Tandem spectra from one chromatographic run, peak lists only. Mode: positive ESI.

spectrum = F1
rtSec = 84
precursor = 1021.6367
idx               m/z               RelativeIntensity
1                 184.0721          3
2                 502.3277          2
3                 508.3376          3
4                 520.3389          100
5                 544.3384          20
6                 1021.6232         46

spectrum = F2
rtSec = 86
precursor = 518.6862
idx               m/z               RelativeIntensity
1                 86.0972           3
2                 146.9806          30
3                 184.0731          26
4                 313.2724          42
5                 314.2765          4
6                 459.2466          100
7                 460.2515          9
8                 496.3386          11

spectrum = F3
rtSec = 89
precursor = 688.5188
idx               m/z               RelativeIntensity
1                 89.0600           1
2                 133.0851          5
3                 177.1108          3
4                 184.0728          7
5                 221.1367          1
6                 415.2531          1
7                 459.2784          1
8                 503.3047          18
9                 552.3439          1
10                570.3546          12
11                671.4942          2
12                688.5193          100

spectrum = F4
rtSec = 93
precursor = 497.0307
idx               m/z               RelativeIntensity
1                 86.0977           3
2                 104.1078          14
3                 105.1106          3
4                 124.9998          6
5                 184.0733          100
6                 185.0762          27
7                 313.2731          2
8                 314.2767          4
9                 478.3293          5
10                479.3329          28

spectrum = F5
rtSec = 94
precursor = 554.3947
idx               m/z               RelativeIntensity
1                 184.0724          22
2                 185.0754          2
3                 478.3276          6
4                 480.3336          3
5                 496.3385          100
6                 498.3440          18
7                 554.3925          8

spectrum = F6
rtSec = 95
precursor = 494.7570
idx               m/z               RelativeIntensity
1                 125.0029          25
2                 165.0311          29
3                 184.0721          100
4                 184.0797          15
5                 436.1613          12

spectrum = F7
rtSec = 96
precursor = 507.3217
idx               m/z               RelativeIntensity
1                 104.1069          4
2                 124.9994          17
3                 184.0729          100
4                 258.1116          3
5                 313.2737          13
6                 419.2560          4
7                 459.2484          12
8                 478.3287          20
9                 496.3389          42
10                497.3398          4

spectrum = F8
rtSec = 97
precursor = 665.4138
idx               m/z               RelativeIntensity
1                 133.0861          2
2                 177.1124          2
3                 371.2266          23
4                 498.3483          3
5                 539.4141          3
6                 556.4413          67
7                 663.2921          1
8                 665.4230          100

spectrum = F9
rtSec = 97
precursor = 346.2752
idx               m/z               RelativeIntensity
1                 286.2111          4
2                 302.0237          8
3                 302.0507          8
4                 328.9948          21
5                 329.2432          31
6                 346.2716          100

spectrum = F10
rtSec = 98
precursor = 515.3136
idx               m/z               RelativeIntensity
1                 104.1071          12
2                 133.0853          3
3                 177.1118          5
4                 184.0722          2
5                 239.1486          3
6                 313.2719          4
7                 327.2000          42
8                 449.1972          6
9                 478.2571          3
10                478.3284          16
11                479.3332          4
12                495.3911          9
13                499.3480          9
14                504.3055          3
15                512.4147          100
16                515.3127          7

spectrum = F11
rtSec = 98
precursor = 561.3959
idx               m/z               RelativeIntensity
1                 184.0735          40
2                 515.3139          3
3                 515.8140          3
4                 528.3440          13
5                 546.3555          100
6                 561.3962          99

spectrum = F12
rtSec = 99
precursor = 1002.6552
idx               m/z               RelativeIntensity
1                 184.0727          18
2                 459.2490          2
3                 496.3397          27
4                 497.3445          4
5                 515.3138          5
6                 515.8127          2
7                 518.3188          17
8                 519.3238          2
9                 552.3428          9
10                570.3553          45
11                991.6716          100
12                992.6763          29
13                1002.6619         18

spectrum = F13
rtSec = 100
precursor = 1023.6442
idx               m/z               RelativeIntensity
1                 184.0722          5
2                 478.3275          3
3                 496.3388          97
4                 522.3544          15
5                 1003.1608         2
6                 1017.6863         100
7                 1023.6411         40

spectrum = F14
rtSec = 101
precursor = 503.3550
idx               m/z               RelativeIntensity
1                 104.1076          1
2                 105.1095          1
3                 151.0550          1
4                 161.0196          1
5                 179.0271          3
6                 313.2723          2
7                 314.2769          3
8                 319.2809          2
9                 320.2863          1
10                362.2756          5
11                399.2448          1
12                400.2477          4
13                406.3563          1
14                443.2742          7
15                444.2770          31
16                460.2531          1
17                486.3494          3
18                503.3510          100

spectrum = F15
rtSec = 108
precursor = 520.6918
idx               m/z               RelativeIntensity
1                 86.0982           3
2                 104.1068          12
3                 125.0000          9
4                 184.0724          100
5                 239.1466          6
6                 367.2938          3
7                 407.3330          4
8                 424.3615          13
9                 426.3560          77
10                445.2731          4
11                459.2422          3
12                460.2497          3
13                461.2513          10
14                496.3347          7
15                497.3467          2
16                502.3304          20
17                503.3336          4
18                504.2990          6
19                504.3416          40
20                506.3245          3
21                518.3198          4
22                518.6553          4

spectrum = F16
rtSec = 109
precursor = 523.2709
idx               m/z               RelativeIntensity
1                 86.0974           3
2                 104.1079          19
3                 105.1110          5
4                 124.9998          7
5                 184.0734          100
6                 185.0763          25
7                 258.1098          2
8                 339.2890          3
9                 340.2922          5
10                504.3443          5
11                505.3481          48
12                521.6854          6

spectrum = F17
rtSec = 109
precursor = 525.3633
idx               m/z               RelativeIntensity
1                 104.1070          3
2                 124.9992          7
3                 184.0729          72
4                 185.0756          21
5                 186.0773          7
6                 340.2939          5
7                 446.2719          2
8                 505.3448          20
9                 507.3541          6
10                522.3602          2
11                523.3580          52
12                525.3633          100

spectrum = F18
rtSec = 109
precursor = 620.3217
idx               m/z               RelativeIntensity
1                 104.1072          3
2                 184.0722          4
3                 475.2158          2
4                 485.2621          19
5                 501.2367          20
6                 504.2732          4
7                 544.3355          15
8                 560.3098          100
9                 620.3206          57

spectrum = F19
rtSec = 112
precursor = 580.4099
idx               m/z               RelativeIntensity
1                 184.0726          17
2                 504.3421          5
3                 522.3547          100
4                 554.3592          2
5                 572.3711          28
6                 580.4061          9

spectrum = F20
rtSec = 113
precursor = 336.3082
idx               m/z               RelativeIntensity
1                 89.0607           14
2                 133.0853          7
3                 151.0966          100
4                 319.2848          26

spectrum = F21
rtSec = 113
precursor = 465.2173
idx               m/z               RelativeIntensity
1                 119.0849          11
2                 131.0844          6
3                 151.0968          47
4                 167.0590          4
5                 185.0748          4
6                 197.0739          11
7                 213.0541          5
8                 220.1251          35
9                 223.1489          14
10                225.0675          6
11                235.1481          100
12                237.1636          25
13                243.0831          5
14                259.0122          7
15                281.1104          6
16                299.1172          6
17                313.1334          10
18                319.2864          33
19                331.1460          45
20                336.3071          11
21                336.3258          14
22                465.2239          14

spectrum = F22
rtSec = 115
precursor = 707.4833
idx               m/z               RelativeIntensity
1                 133.0857          4
2                 177.1121          4
3                 371.2307          2
4                 415.2540          26
5                 597.4551          2
6                 614.4828          77
7                 647.4561          2
8                 707.4916          100

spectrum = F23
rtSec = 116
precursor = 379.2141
idx               m/z               RelativeIntensity
1                 319.1935          23
2                 337.2049          100
3                 351.2206          3
4                 355.2160          7
5                 377.2371          2
6                 379.2156          5

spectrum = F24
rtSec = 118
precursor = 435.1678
idx               m/z               RelativeIntensity
1                 147.0193          6
2                 151.0748          11
3                 159.0186          6
4                 163.0755          12
5                 165.0319          30
6                 165.0919          8
7                 177.0900          23
8                 179.1077          13
9                 183.0407          33
10                191.1048          7
11                215.1435          7
12                219.1387          10
13                229.0030          54
14                265.1779          11
15                279.1971          12
16                293.2160          10
17                298.2690          6
18                321.2379          13
19                334.1700          6
20                379.1096          10
21                409.3307          100
22                435.1734          80

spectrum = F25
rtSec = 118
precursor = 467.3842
idx               m/z               RelativeIntensity
1                 58.8922           4
2                 59.0624           38
3                 59.0846           3
4                 135.0213          3
5                 165.0291          15
6                 165.0888          6
7                 177.0891          4
8                 183.0436          21
9                 205.1220          3
10                229.0029          52
11                251.1637          3
12                298.2440          3
13                298.2762          3
14                307.2303          3
15                335.2560          5
16                379.1051          8
17                409.3294          51
18                414.3476          7
19                435.1670          100
20                435.3135          3
21                450.3659          6
22                467.3848          59

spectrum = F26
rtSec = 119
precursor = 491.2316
idx               m/z               RelativeIntensity
1                 147.0204          2
2                 165.0311          7
3                 183.0417          10
4                 184.0744          7
5                 229.0024          25
6                 283.1763          13
7                 379.1078          5
8                 435.1706          56
9                 465.3792          4
10                482.3615          100
11                482.4036          20
12                491.2317          6

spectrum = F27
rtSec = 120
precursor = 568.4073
idx               m/z               RelativeIntensity
1                 184.0731          13
2                 327.2026          11
3                 492.3454          5
4                 509.4041          2
5                 510.3557          100
6                 526.4313          23
7                 568.4082          10

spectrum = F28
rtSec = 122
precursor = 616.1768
idx               m/z               RelativeIntensity
1                 416.2581          2
2                 417.2609          2
3                 473.2551          2
4                 498.1501          2
5                 532.3381          2
6                 557.1630          13
7                 575.4111          76
8                 616.1758          100

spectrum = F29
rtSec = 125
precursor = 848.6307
idx               m/z               RelativeIntensity
1                 119.0851          2
2                 133.0642          1
3                 133.0857          2
4                 177.1128          2
5                 184.0735          3
6                 221.1361          1
7                 263.1286          3
8                 397.2006          2
9                 411.1770          1
10                489.2343          1
11                518.3215          2
12                530.3580          1
13                531.2731          20
14                532.3369          1
15                548.3073          5
16                548.3710          12
17                591.3623          1
18                635.3826          10
19                831.6053          1
20                848.6298          100

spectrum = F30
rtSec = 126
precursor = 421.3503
idx               m/z               RelativeIntensity
1                 133.0865          8
2                 173.1328          2
3                 177.1304          3
4                 239.1477          12
5                 289.2886          2
6                 293.0207          2
7                 299.2662          4
8                 307.2986          6
9                 312.2341          3
10                317.2869          6
11                335.2936          65
12                352.2532          3
13                352.3205          100
14                421.3442          7
15                421.3560          3

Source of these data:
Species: Mus musculus
Sample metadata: treatment: maternal Western diet plus BPA; material: plasma; time: 10 months
Title: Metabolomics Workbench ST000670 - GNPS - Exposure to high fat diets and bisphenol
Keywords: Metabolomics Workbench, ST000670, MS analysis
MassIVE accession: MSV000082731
